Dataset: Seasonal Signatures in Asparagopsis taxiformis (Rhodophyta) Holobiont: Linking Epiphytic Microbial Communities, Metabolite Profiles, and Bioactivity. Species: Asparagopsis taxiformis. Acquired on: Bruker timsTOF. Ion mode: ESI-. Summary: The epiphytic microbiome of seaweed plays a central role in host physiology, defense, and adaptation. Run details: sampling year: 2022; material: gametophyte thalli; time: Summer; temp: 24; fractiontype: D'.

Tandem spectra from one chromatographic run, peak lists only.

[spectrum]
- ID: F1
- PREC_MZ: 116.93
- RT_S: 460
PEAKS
100.93;100%
116.93;75%

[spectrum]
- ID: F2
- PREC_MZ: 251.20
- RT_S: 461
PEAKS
188.94;36%
251.20;100%

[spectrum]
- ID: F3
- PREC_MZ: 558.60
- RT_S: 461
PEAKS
126.91;100%
160.84;83%

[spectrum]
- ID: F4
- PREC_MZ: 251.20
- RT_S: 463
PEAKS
126.91;79%
231.17;84%
251.20;100%

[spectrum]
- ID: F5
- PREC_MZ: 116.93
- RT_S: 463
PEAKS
100.93;100%

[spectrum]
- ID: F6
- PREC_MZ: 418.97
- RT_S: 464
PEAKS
172.84;100%

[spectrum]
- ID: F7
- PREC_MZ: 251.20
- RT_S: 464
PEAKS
251.20;100%

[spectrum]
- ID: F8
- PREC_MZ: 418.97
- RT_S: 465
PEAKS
172.84;100%

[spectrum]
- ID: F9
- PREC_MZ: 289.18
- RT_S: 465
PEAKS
190.14;37%
217.16;100%
271.17;53%

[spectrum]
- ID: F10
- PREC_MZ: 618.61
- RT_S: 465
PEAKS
126.91;100%
160.84;29%
162.84;29%
330.89;25%

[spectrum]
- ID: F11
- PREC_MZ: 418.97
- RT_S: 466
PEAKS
121.03;100%

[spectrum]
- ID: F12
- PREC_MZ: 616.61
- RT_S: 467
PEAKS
126.91;82%
160.84;66%
236.75;58%
360.82;55%
362.82;55%
376.85;66%
420.82;73%
440.75;100%
